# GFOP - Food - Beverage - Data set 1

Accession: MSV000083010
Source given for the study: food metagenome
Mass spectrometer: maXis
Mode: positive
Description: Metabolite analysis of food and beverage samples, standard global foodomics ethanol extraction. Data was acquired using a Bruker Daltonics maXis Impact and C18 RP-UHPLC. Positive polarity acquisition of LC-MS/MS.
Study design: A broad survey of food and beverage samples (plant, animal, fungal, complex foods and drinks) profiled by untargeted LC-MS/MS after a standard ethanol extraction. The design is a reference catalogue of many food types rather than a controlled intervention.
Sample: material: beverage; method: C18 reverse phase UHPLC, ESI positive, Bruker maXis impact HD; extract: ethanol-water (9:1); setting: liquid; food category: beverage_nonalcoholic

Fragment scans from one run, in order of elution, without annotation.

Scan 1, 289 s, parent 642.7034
strong (>30%): 89.0589 133.0842 177.1092
medium (5-30%): 87.0430 91.0471 111.0434 113.0568 131.0667 137.0577 155.0639 181.0829 195.1189 199.0954 199.1322 239.1447 261.1237 283.1730 327.1961 349.1776 371.2112 393.2076 437.2316 481.2558 525.2778 569.3062 570.3189 613.3302 639.3778 639.8303
weak (<5%): 99.0433 102.0678 123.1131 134.0879 331.1696 347.0713 614.3264

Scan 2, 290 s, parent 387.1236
strong (>30%): 129.0161 139.0007 157.0105 177.0878 202.1043
medium (5-30%): 84.0813 101.0229 102.0889 105.0699 111.0076 121.0982 123.1164 130.0221 131.0829 133.1005 135.0770 140.0023 145.0482 146.0502 147.0273 149.0945 175.0195 177.0534 178.0916 195.0980 205.1239 284.1827 285.1614 371.2076

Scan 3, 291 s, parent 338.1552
strong (>30%): 132.0791
medium (5-30%): 105.0670 130.0654 143.0930 145.0485 164.1059 178.0853 192.0980 202.1042 278.1354
weak (<5%): 84.0795 123.1165 133.0811 177.0893

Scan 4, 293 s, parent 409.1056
strong (>30%): 319.1110 409.1055
medium (5-30%): 153.0479 177.0887 199.1288 235.0903 363.0995
weak (<5%): 129.0156 143.0899 145.0515 197.0033 200.1325 202.1072 287.0784 320.1190 347.1075 391.0940

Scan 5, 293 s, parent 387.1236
strong (>30%): 129.0166 177.0893
medium (5-30%): 105.0686 111.0069 121.0994 131.0836 135.0783 139.0010 149.0936 159.0785 167.1051 178.0920 195.0983
weak (<5%): 93.0695 123.1152 130.0206 137.0589 147.0268 151.0736 157.0099 196.1017 202.1042 213.1098 323.1063

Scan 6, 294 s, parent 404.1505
strong (>30%): 129.0160 177.0888 195.0987
medium (5-30%): 105.0694 111.0083 131.0837 149.0948 157.0099 159.0773 167.1060 178.0930 196.1030 202.1053 323.1092
weak (<5%): 121.0991 123.1149 135.0774 137.0576 139.0009 145.0481 147.0276 151.0755 179.0978 213.1104 281.0940 285.1838 324.1134

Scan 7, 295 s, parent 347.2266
strong (>30%): 347.2249
medium (5-30%): 145.0497 202.1040 324.2074
weak (<5%): 143.0941

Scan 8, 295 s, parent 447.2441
strong (>30%): 95.0849 120.0793 180.0992 200.0684 206.1156 235.1049 247.1035 260.0891 261.1201 295.1237 321.1414
medium (5-30%): 93.0694 121.0625 121.0843 133.0628 135.1160 146.0947 162.1246 163.0711 175.0832 181.0975 192.1030 201.0715 218.0782 222.1459 236.1083 243.1088 245.0883 262.1208 277.1151 303.1294 307.1245 322.1448 373.1764 429.2331 447.2446

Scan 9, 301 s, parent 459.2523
strong (>30%): 459.2515
medium (5-30%): 133.0646 199.1306 241.1041 441.1977
weak (<5%): 121.1017 143.0957 163.0381 202.1047 457.1295

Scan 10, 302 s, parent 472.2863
strong (>30%): 123.1142 216.1205 258.1668
medium (5-30%): 84.0812 101.0226 102.0890 115.0390 145.0458 159.0629 199.1286 201.1099 202.1041 217.1237 242.1333 259.1715 284.1832 324.2080 331.1876 371.2177 459.2522 472.2859
weak (<5%): 99.0463 218.1324

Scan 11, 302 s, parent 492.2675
strong (>30%): 184.0709
medium (5-30%): 104.1069 185.0742 343.1231 489.1451 492.2686
weak (<5%): 86.0987 123.1159 124.9994 199.1332 202.0845 203.0821 261.1081 309.2027 310.0545 344.1356 475.2547

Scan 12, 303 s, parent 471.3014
strong (>30%): 123.1160 202.1059 324.2141 371.2144 471.2994
medium (5-30%): 101.0216 124.1181 125.0992 145.0490 162.0736 199.1330 203.1047 216.1204 258.1662 260.1093 284.1832 302.1926 325.2167 331.1799 332.1834 372.2179 373.2276 424.3036 425.3012 429.1591
